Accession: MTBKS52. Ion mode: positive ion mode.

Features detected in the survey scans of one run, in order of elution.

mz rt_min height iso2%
113.018 9.52 1.1e1 -
115.968 9.54 2.6e1 -
111.524 9.54 1.6e1 -
142.969 9.56 1.6e1 -
112.962 9.56 1.1e1 -
201.011 9.56 3.0e1 -
169.977 9.57 1.6e1 -
184.991 9.59 2.1e1 -
156.970 9.59 1.3e1 -
111.981 9.61 2.1e1 -
241.894 9.62 2.9e1 -
158.004 9.62 1.9e1 -
169.984 9.62 1.4e1 -
186.964 9.64 4.8e1 -
115.966 9.64 2.2e1 -
102.093 9.64 1.7e1 -
128.956 9.66 4.6e1 -
139.992 9.66 3.0e1 -
114.977 9.67 1.2e1 -
165.988 9.67 1.1e1 -
112.962 9.68 1.5e1 -
169.980 9.69 1.2e1 -
143.962 9.70 2.2e1 -
159.968 9.70 1.2e1 -
225.120 9.72 1.5e1 -
115.972 9.73 2.7e1 -
114.971 9.73 1.1e1 -
155.007 9.74 3.3e1 -
111.985 9.74 1.7e1 -
303.892 9.75 1.0e1 -
130.010 9.75 1.0e1 -
111.522 9.77 2.3e1 -
333.217 9.78 1.1e1 -
143.965 9.78 2.1e1 -
113.017 9.78 1.2e1 -
186.962 9.79 4.2e1 -
158.010 9.80 1.3e1 -
201.015 9.81 2.4e1 -
159.969 9.81 1.0e1 -
186.964 9.83 4.5e1 -
114.972 9.83 1.3e1 -
111.121 9.83 2.3e1 -
184.994 9.83 1.9e1 -
258.897 9.84 1.5e1 -
158.004 9.84 1.4e1 -
182.992 9.85 2.8e1 -
145.934 9.85 1.0e1 -
128.955 9.86 4.7e1 -
117.962 9.86 1.7e1 -
129.135 9.87 1.6e1 -
182.986 9.89 2.6e1 -
169.978 9.89 1.2e1 -
115.969 9.91 2.3e1 -
303.898 9.92 1.2e1 -
155.003 9.93 4.1e1 -
201.011 9.94 2.9e1 -
113.018 9.94 1.2e1 -
130.972 9.94 3.4e1 -
112.520 9.94 1.1e1 -
111.522 9.95 2.2e1 -
114.971 9.95 1.1e1 -
158.004 9.97 2.0e1 -
258.894 9.97 1.3e1 -
184.089 9.98 2.3e1 -
112.961 9.98 1.2e1 -
460.277 9.99 3.8e1 -
318.307 9.99 2.7e1 -
111.121 9.99 1.6e1 -
129.130 9.99 1.5e1 -
143.966 10.00 2.1e1 -
115.966 10.00 2.2e1 -
523.278 10.00 1.5e1 -
140.963 10.00 1.0e1 -
186.968 10.02 3.9e1 -
114.080 10.02 1.1e1 -
112.522 10.03 2.0e1 -
141.001 10.05 1.3e1 -
446.256 10.05 2.8e1 -
158.007 10.06 1.4e1 -
111.123 10.09 2.7e1 -
317.109 10.10 1.2e1 -
186.965 10.11 3.6e1 -
113.016 10.11 1.5e1 -
155.002 10.11 3.6e1 -
461.283 10.12 1.2e1 -
102.097 10.13 1.6e1 -
139.990 10.16 4.6e1 -
112.516 10.16 1.1e1 -
115.967 10.17 1.8e1 -
159.970 10.18 1.1e1 -
182.984 10.20 2.8e1 -
406.183 10.20 1.4e1 -
285.129 10.21 2.0e1 -
143.964 10.21 1.9e1 -
575.263 10.21 1.8e1 -
351.261 10.21 1.6e1 -
1406.660 10.21 1.3e1 -
366.658 10.22 5.3e1 -
706.835 10.22 4.3e1 -
571.249 10.22 3.7e1 -
1043.523 10.22 3.1e1 -
262.231 10.22 2.7e1 -
624.199 10.22 1.1e1 -
516.326 10.22 3.7e1 -
708.421 10.22 3.0e1 -
355.285 10.22 2.7e1 -
730.786 10.22 2.6e1 -
615.317 10.22 2.2e1 -
703.342 10.22 1.5e1 -
569.252 10.23 4.0e1 -
1042.522 10.23 1.8e1 -
185.991 10.23 1.5e1 -
1371.779 10.23 1.2e1 -
114.970 10.23 1.1e1 -
701.352 10.24 4.9e1 -
201.010 10.24 2.0e1 -
1353.775 10.24 1.4e1 -
831.221 10.24 1.3e1 -
772.297 10.24 1.2e1 -
830.214 10.24 1.2e1 -
135.120 10.24 1.1e1 -
111.523 10.25 2.1e1 -
128.958 10.26 3.1e1 -
365.656 10.26 2.0e1 -
704.845 10.27 5.9e1 -
346.304 10.27 1.5e1 -
186.968 10.28 3.8e1 -
201.016 10.28 2.4e1 -
728.296 10.28 2.1e1 -
1043.536 10.28 2.1e1 -
569.244 10.29 4.3e1 -
733.303 10.29 3.4e1 -
731.793 10.29 1.3e1 -
1032.562 10.30 2.1e1 -
130.012 10.30 1.0e1 -
111.123 10.31 3.9e1 -
229.146 10.31 1.3e1 -
115.970 10.33 2.4e1 -
460.267 10.33 1.7e1 -
141.002 10.33 1.6e1 -
169.984 10.34 1.3e1 -
1153.651 10.34 1.2e1 -
1044.548 10.35 1.1e1 -
130.971 10.36 3.5e1 -
139.995 10.36 3.3e1 -
286.128 10.36 1.4e1 -
155.004 10.37 2.9e1 -
1033.541 10.37 1.9e1 -
115.967 10.38 2.4e1 -
702.361 10.38 1.3e1 -
158.009 10.38 1.2e1 -
336.271 10.38 3.6e1 -
516.317 10.38 2.9e1 -
478.282 10.38 2.2e1 -
185.987 10.38 1.3e1 -
571.250 10.39 3.1e1 -
368.661 10.39 2.5e1 -
241.893 10.39 2.2e1 -
540.303 10.40 1.7e1 -
573.242 10.41 2.3e1 -
286.631 10.41 1.9e1 -
624.827 10.41 1.4e1 -
625.815 10.42 2.5e1 -
572.261 10.42 1.5e1 -
652.265 10.44 1.8e1 -
615.309 10.44 1.6e1 -
493.278 10.44 1.6e1 -
113.018 10.44 1.2e1 -
732.310 10.44 5.6e1 -
130.968 10.44 3.1e1 -
728.297 10.44 2.4e1 -
731.809 10.44 2.3e1 -
1370.770 10.44 1.9e1 -
406.190 10.44 1.9e1 -
715.337 10.44 1.6e1 -
732.299 10.45 5.4e1 -
569.243 10.45 4.7e1 -
733.301 10.45 4.1e1 -
1406.674 10.45 2.4e1 -
722.429 10.45 2.4e1 -
625.319 10.45 1.3e1 -
521.284 10.46 5.7e1 -
336.266 10.46 3.1e1 -
707.355 10.46 2.8e1 -
286.131 10.46 2.1e1 -
1044.521 10.46 1.9e1 -
626.310 10.46 1.7e1 -
733.786 10.46 1.0e1 -
141.004 10.47 1.4e1 -
772.319 10.47 1.4e1 -
734.313 10.48 1.5e1 -
201.010 10.49 2.3e1 -
262.231 10.49 2.1e1 -
143.962 10.49 2.0e1 -
358.172 10.49 1.4e1 -
367.653 10.50 2.9e1 -
112.957 10.50 1.2e1 -
113.014 10.50 1.1e1 -
112.961 10.51 1.9e1 -
182.992 10.52 2.8e1 -
185.985 10.52 1.4e1 -
130.973 10.53 3.0e1 -
368.148 10.55 3.2e1 -
243.212 10.55 1.8e1 -
728.299 10.55 1.7e1 -
696.426 10.56 2.3e1 -
336.265 10.57 3.3e1 -
595.294 10.58 4.4e1 -
184.994 10.59 2.0e1 -
446.257 10.59 1.2e1 -
452.253 10.60 3.0e1 -
112.521 10.60 1.8e1 -
649.212 10.60 1.7e1 -
492.281 10.60 5.2e1 -
286.632 10.60 2.5e1 -
415.219 10.60 1.6e1 -
102.092 10.60 1.2e1 -
114.073 10.60 1.2e1 -
625.817 10.61 1.5e1 -
540.315 10.61 1.3e1 -
412.221 10.62 1.6e1 -
130.971 10.63 3.5e1 -
186.963 10.64 3.8e1 -
143.966 10.65 3.0e1 -
286.125 10.65 1.9e1 -
452.258 10.65 1.7e1 -
111.982 10.65 1.5e1 -
128.955 10.66 3.5e1 -
368.157 10.66 3.2e1 -
117.964 10.66 1.0e1 -
285.125 10.66 1.5e1 -
158.004 10.66 1.4e1 -
336.274 10.67 1.9e1 -
700.377 10.68 4.6e1 -
139.988 10.68 2.7e1 -
660.377 10.68 1.4e1 -
154.996 10.69 3.2e1 -
366.154 10.69 2.7e1 -
241.889 10.69 2.5e1 -
706.356 10.69 2.4e1 -
705.342 10.70 4.1e1 -
182.979 10.70 3.1e1 -
355.283 10.70 1.8e1 -
516.331 10.70 1.8e1 -
112.518 10.70 1.6e1 -
261.228 10.71 5.7e1 -
595.299 10.71 5.0e1 -
275.208 10.71 3.8e1 -
367.656 10.71 3.0e1 -
705.833 10.71 2.5e1 -
701.364 10.71 2.4e1 -
243.220 10.71 1.7e1 -
185.990 10.71 1.5e1 -
571.240 10.71 1.4e1 -
733.302 10.72 2.6e1 -
115.966 10.72 2.3e1 -
368.161 10.73 2.9e1 -
145.957 10.73 1.4e1 -
494.321 10.73 1.2e1 -
184.991 10.74 2.2e1 -
336.267 10.75 1.6e1 -
477.294 10.77 4.3e1 -
577.288 10.77 3.0e1 -
140.997 10.77 1.9e1 -
165.988 10.77 1.1e1 -
111.523 10.77 3.0e1 -
241.894 10.77 2.8e1 -
275.205 10.82 3.3e1 -
115.970 10.82 2.7e1 -
1046.566 10.82 1.6e1 -
182.983 10.82 2.8e1 -
112.961 10.84 1.2e1 -
113.019 10.85 2.3e1 -
100.014 10.88 1.2e1 -
139.989 10.88 4.0e1 -
110.021 10.90 4.6e1 -
143.965 10.90 3.7e1 -
145.965 10.90 1.4e1 -
102.096 10.91 1.3e1 -
184.989 10.92 2.6e1 -
331.144 10.92 2.4e1 -
333.147 10.92 2.3e1 -
243.896 10.93 1.4e1 -
128.955 10.93 3.3e1 -
1016.545 10.93 2.6e1 -
182.983 10.94 3.0e1 -
159.971 10.94 1.3e1 -
158.008 10.94 1.2e1 -
155.002 10.96 2.8e1 -
201.012 10.97 2.3e1 -
113.015 10.97 1.7e1 -
111.983 10.98 1.4e1 -
140.999 10.99 1.9e1 -
258.891 10.99 1.3e1 -
499.322 10.99 1.1e1 -
139.990 11.02 3.2e1 -
368.158 11.03 1.4e1 -
135.115 11.03 1.1e1 -
115.968 11.04 2.6e1 -
185.989 11.04 1.3e1 -
367.152 11.04 1.2e1 -
696.432 11.05 1.6e1 -
661.374 11.05 1.2e1 -
111.982 11.06 1.1e1 -
527.245 11.07 5.3e1 -
348.146 11.07 2.3e1 -
560.178 11.08 2.1e1 -
834.375 11.08 1.5e1 -
488.252 11.09 4.1e1 -
259.211 11.09 3.3e1 -
102.092 11.09 1.1e1 -
1009.522 11.10 4.8e1 -
1062.399 11.10 1.5e1 -
201.016 11.11 2.4e1 -
111.986 11.12 1.9e1 -
559.182 11.13 5.9e1 -
982.551 11.13 5.9e1 -
112.521 11.13 1.9e1 -
1036.474 11.14 1.2e1 -
584.293 11.15 1.2e1 -
165.995 11.15 1.1e1 -
561.185 11.15 4.0e1 -
619.267 11.15 2.9e1 -
300.985 11.15 2.3e1 -
500.274 11.15 1.5e1 -
701.374 11.15 1.3e1 -
100.012 11.15 1.2e1 -
452.254 11.17 5.3e1 -
1024.587 11.18 3.6e1 -
287.635 11.18 3.1e1 -
184.991 11.18 2.6e1 -
548.297 11.18 2.1e1 -
141.003 11.18 1.3e1 -
337.178 11.18 1.3e1 -
696.440 11.18 1.0e1 -
241.888 11.19 2.2e1 -
112.966 11.19 1.2e1 -
1026.622 11.19 1.2e1 -
412.224 11.20 3.7e1 -
620.262 11.20 2.1e1 -
533.240 11.20 1.3e1 -
186.962 11.20 3.4e1 -
997.650 11.20 1.6e1 -
567.219 11.20 1.2e1 -
111.523 11.21 3.4e1 -
523.863 11.21 1.6e1 -
546.798 11.21 1.6e1 -
534.219 11.21 1.2e1 -
1065.458 11.21 1.1e1 -
561.178 11.22 3.1e1 -
201.014 11.22 2.0e1 -
528.243 11.22 1.4e1 -
130.974 11.23 2.5e1 -
102.096 11.23 1.9e1 -
559.181 11.25 5.2e1 -
1024.607 11.25 3.1e1 -
115.968 11.25 2.7e1 -
113.017 11.25 2.2e1 -
155.001 11.26 4.0e1 -
533.364 11.26 2.2e1 -
300.987 11.26 2.0e1 -
1078.521 11.26 1.9e1 -
287.135 11.26 1.8e1 -
547.364 11.26 4.2e1 -
1010.520 11.26 3.0e1 -
286.123 11.26 1.3e1 -
279.239 11.26 1.2e1 -
506.273 11.27 5.1e1 -
469.135 11.27 2.4e1 -
600.175 11.27 1.4e1 -
558.183 11.28 5.5e1 -
1024.594 11.28 3.0e1 -
1051.623 11.28 2.3e1 -
336.268 11.28 2.1e1 -
275.206 11.28 1.3e1 -
285.132 11.28 1.1e1 -
498.323 11.29 3.3e1 -
992.636 11.29 2.3e1 -
603.250 11.29 2.1e1 -
481.307 11.29 1.5e1 -
581.297 11.30 3.6e1 -
139.992 11.30 3.2e1 -
281.097 11.30 2.1e1 -
632.200 11.31 5.6e1 -
130.969 11.31 3.0e1 -
997.660 11.31 1.8e1 -
696.434 11.31 1.1e1 -
524.298 11.31 4.5e1 -
542.327 11.31 2.6e1 -
413.223 11.31 1.1e1 -
545.802 11.32 2.0e1 -
184.990 11.33 2.8e1 -
110.018 11.33 2.6e1 -
569.233 11.33 2.4e1 -
597.323 11.33 1.4e1 -
524.782 11.33 1.4e1 -
574.267 11.33 1.1e1 -
568.246 11.34 4.1e1 -
544.275 11.34 1.8e1 -
412.218 11.35 3.9e1 -
